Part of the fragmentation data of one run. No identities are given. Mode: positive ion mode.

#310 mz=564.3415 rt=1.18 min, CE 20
{"data": {"90.055": 98, "419.237": 83, "475.299": 100, "564.343": 99}}

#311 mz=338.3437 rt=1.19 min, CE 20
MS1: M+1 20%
{"data": {"338.342": 100}}

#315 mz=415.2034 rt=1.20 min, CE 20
{"data": {"119.086": 100}}

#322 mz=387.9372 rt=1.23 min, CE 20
{"data": {"149.024": 100}}

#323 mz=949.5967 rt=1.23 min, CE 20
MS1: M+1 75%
{"data": {"419.233": 17, "475.299": 100, "476.302": 35, "949.586": 29}}

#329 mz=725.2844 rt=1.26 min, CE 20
{"data": {"369.353": 57, "419.237": 66, "475.296": 100}}

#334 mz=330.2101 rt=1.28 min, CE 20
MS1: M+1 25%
{"data": {"91.054": 100}}

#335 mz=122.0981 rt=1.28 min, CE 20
{"data": {"122.097": 100}}

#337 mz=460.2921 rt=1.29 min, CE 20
{"data": {"363.312": 100}}

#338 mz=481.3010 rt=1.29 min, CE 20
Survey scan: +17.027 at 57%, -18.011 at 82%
{"data": {"369.353": 100}}

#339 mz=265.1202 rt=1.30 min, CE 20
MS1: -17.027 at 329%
{"data": {"109.065": 95, "151.113": 80, "241.987": 85, "250.988": 100}}

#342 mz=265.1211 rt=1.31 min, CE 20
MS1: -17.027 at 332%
{"data": {"250.987": 100}}

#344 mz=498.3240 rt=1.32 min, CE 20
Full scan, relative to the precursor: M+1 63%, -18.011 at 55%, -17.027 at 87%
{"data": {"365.322": 100}}

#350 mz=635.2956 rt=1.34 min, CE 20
{"data": {"248.095": 100, "265.123": 44}}

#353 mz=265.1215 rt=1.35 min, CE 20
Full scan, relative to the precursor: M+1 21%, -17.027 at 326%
{"data": {"109.065": 93, "151.112": 100}}

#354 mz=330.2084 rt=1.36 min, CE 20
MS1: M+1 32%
{"data": {"91.055": 100}}

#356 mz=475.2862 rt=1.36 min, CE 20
{"data": {"363.169": 100, "419.234": 71}}

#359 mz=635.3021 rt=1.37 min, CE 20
{"data": {"248.096": 100, "265.124": 76}}

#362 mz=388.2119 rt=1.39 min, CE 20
{"data": {"126.022": 100}}

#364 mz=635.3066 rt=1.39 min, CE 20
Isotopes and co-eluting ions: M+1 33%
{"data": {"248.095": 100, "250.039": 64, "250.989": 55, "265.121": 44, "290.248": 39, "388.216": 39}}

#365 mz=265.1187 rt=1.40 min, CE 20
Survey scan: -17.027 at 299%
{"data": {"151.112": 100, "250.988": 74}}

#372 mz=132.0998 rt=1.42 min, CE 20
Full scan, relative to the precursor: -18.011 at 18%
{"data": {"86.097": 100}}

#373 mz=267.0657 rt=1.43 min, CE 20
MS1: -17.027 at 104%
{"data": {"223.978": 59, "250.988": 100}}

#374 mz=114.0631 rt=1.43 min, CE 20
{"data": {"114.067": 100}}

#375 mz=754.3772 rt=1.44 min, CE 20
{"data": {"271.204": 30, "288.231": 100, "290.249": 38, "388.217": 39}}

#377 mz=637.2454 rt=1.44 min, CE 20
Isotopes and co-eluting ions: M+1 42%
{"data": {"248.095": 59, "250.037": 100, "250.990": 96, "267.065": 64, "290.248": 66, "388.218": 78}}

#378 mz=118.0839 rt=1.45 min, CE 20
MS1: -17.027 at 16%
{"data": {"72.080": 100}}

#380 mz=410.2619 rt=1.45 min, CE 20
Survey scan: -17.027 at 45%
{"data": {"155.010": 100, "393.244": 84}}

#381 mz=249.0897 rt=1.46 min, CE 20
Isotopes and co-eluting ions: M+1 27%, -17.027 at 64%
{"data": {"223.977": 100}}

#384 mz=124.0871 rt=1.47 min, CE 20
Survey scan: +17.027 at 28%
{"data": {"122.097": 100}}

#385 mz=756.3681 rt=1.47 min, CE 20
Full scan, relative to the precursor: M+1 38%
{"data": {"271.205": 42, "288.233": 100, "290.247": 58, "388.217": 50}}

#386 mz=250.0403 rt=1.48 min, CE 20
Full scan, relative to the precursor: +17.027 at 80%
{"data": {"241.989": 100}}

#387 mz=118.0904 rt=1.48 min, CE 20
{"data": {"72.081": 100}}

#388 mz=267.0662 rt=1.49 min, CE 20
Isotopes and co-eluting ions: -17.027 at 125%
{"data": {"223.978": 64, "241.987": 60, "250.988": 100, "251.986": 34}}

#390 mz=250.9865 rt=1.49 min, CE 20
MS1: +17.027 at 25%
{"data": {"137.061": 69, "223.976": 100, "241.987": 97}}

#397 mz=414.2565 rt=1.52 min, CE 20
{"data": {"119.086": 100}}

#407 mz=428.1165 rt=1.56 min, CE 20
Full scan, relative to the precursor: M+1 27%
{"data": {"119.087": 13, "206.049": 100, "223.075": 48}}

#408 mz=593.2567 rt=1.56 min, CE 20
{"data": {"206.049": 100, "223.074": 79}}

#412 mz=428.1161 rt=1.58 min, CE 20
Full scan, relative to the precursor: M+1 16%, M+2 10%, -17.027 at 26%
{"data": {"119.085": 5, "206.049": 100, "207.051": 7, "223.075": 54}}

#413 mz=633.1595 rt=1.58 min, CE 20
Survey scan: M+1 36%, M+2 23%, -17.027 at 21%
{"data": {"206.049": 58, "207.051": 6, "223.075": 100, "224.078": 6, "411.090": 13, "428.115": 16, "429.118": 6}}

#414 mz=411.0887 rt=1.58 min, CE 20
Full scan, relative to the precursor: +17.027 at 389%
{"data": {"155.009": 77, "393.242": 100}}

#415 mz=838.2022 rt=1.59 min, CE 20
{"data": {"206.048": 15, "223.074": 100, "224.077": 8, "411.089": 19, "428.116": 94, "429.120": 14, "430.113": 11, "633.157": 13, "634.159": 6}}

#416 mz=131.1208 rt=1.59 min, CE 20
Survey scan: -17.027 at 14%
{"data": {"86.096": 100}}

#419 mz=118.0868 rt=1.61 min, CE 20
{"data": {"72.081": 100}}

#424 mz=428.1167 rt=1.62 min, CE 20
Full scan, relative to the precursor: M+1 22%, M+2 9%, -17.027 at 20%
{"data": {"119.084": 3, "206.049": 100, "207.053": 8, "208.044": 5, "223.075": 55, "224.078": 4, "225.075": 3}}

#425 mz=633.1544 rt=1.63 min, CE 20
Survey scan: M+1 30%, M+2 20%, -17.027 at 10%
{"data": {"206.048": 58, "207.051": 4, "223.075": 100, "224.079": 9, "225.070": 4, "411.090": 10, "428.116": 15, "429.115": 3}}

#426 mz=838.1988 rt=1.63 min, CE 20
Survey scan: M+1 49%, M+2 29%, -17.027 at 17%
{"data": {"206.048": 17, "207.051": 3, "223.074": 100, "224.077": 8, "225.071": 4, "411.090": 19, "412.091": 5, "428.116": 81, "429.119": 18, "430.113": 7, "633.157": 17, "634.156": 5, "635.154": 3}}

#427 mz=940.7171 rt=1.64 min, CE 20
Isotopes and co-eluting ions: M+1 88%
{"data": {"206.048": 33, "223.075": 80, "411.090": 21, "428.116": 100, "429.118": 21, "633.162": 61, "633.657": 14, "634.156": 19}}

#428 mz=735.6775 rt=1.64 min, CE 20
{"data": {"206.049": 75, "223.074": 100, "428.117": 89}}

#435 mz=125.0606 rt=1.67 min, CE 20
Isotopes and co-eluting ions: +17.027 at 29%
{"data": {"125.061": 100}}

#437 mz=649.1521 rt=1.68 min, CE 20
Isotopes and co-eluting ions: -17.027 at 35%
{"data": {"206.049": 58, "223.075": 71, "239.070": 100}}

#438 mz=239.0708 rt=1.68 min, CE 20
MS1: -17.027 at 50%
{"data": {"125.060": 100}}

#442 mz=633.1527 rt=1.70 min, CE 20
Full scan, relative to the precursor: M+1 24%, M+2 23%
{"data": {"206.048": 53, "207.052": 4, "208.046": 3, "223.075": 100, "224.077": 8, "225.070": 4, "411.090": 9, "412.094": 2, "428.116": 13, "429.117": 3}}

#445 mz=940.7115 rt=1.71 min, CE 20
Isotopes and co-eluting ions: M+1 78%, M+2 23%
{"data": {"206.048": 32, "223.074": 96, "411.091": 16, "428.118": 100, "429.118": 23, "430.118": 15, "633.160": 59, "634.161": 19}}

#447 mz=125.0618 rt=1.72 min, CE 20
{"data": {"125.061": 100, "125.072": 93}}

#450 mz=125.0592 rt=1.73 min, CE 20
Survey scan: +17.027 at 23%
{"data": {"125.061": 100}}

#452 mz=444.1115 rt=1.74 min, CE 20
{"data": {"125.060": 100, "222.044": 75}}

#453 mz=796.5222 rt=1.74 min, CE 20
{"data": {"536.509": 41, "696.542": 29, "698.560": 100, "699.552": 35, "716.569": 33}}

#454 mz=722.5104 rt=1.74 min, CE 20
{"data": {"607.391": 17, "663.455": 100, "664.459": 35, "722.506": 34}}

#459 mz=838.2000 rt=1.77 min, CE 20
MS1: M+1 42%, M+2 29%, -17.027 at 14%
{"data": {"206.049": 15, "223.074": 100, "224.078": 7, "411.090": 20, "428.116": 71, "429.118": 12, "430.112": 9, "633.155": 10}}

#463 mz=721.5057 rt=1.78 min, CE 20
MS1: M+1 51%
{"data": {"607.394": 15, "608.397": 7, "663.456": 100, "664.460": 42, "665.459": 9, "685.413": 5, "721.508": 33}}

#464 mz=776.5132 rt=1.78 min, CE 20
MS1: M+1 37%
{"data": {"114.067": 50, "229.145": 13, "297.084": 14, "315.215": 18, "355.068": 21, "371.102": 58, "372.103": 28, "429.091": 15, "445.120": 26, "485.313": 29, "741.476": 63, "742.485": 23, "776.516": 100}}

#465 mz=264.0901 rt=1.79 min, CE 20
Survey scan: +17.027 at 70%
{"data": {"149.097": 100}}

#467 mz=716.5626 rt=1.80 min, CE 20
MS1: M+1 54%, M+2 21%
{"data": {"536.506": 66, "685.413": 84, "698.563": 100}}

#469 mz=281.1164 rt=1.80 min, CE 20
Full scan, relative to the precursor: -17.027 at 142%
{"data": {"67.055": 91, "149.024": 100}}

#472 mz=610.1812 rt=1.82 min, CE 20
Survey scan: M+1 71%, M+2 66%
{"data": {"89.060": 78, "101.096": 41, "103.075": 56, "115.113": 28, "133.087": 46, "145.124": 30, "147.102": 27, "159.138": 32, "279.233": 100, "281.249": 40, "299.259": 29, "355.069": 64, "356.073": 26, "575.467": 41, "577.484": 69, "593.481": 33, "595.494": 35, "610.181": 63}}

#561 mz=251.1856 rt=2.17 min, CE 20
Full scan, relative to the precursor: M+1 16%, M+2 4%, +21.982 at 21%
{"data": {"69.070": 29, "87.044": 60, "89.059": 73, "98.985": 71, "101.060": 100, "103.076": 35, "115.075": 28, "117.091": 81, "133.086": 34, "167.047": 84}}

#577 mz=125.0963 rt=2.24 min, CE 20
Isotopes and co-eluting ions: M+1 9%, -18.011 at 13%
{"data": {"81.070": 100}}

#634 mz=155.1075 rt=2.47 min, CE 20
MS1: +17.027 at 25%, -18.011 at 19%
{"data": {"83.086": 100}}

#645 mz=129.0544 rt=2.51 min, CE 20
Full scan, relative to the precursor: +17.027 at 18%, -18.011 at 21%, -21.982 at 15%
{"data": {"86.096": 100}}

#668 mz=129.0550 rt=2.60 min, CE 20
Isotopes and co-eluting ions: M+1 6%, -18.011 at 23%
{"data": {"86.097": 100}}

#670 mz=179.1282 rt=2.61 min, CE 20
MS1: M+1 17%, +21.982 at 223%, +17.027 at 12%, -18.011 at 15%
{"data": {"177.091": 100}}

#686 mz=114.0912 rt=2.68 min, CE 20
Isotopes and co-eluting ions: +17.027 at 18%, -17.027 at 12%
{"data": {"70.066": 29, "114.092": 100}}

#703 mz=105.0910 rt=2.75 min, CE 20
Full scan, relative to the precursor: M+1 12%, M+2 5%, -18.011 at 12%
{"data": {"105.046": 100}}

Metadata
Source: Homo sapiens
Instrument: Bruker Impact II QqTOF
Clinical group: compensated NAFLD-related cirrhosis
Method: HILIC; SeQuant ZIC-pHILIC Column; Bruker Impact II QqTOF
Material: serum
This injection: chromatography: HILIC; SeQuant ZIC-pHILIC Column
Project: Cirrhosis-related metabolomics study
Accession: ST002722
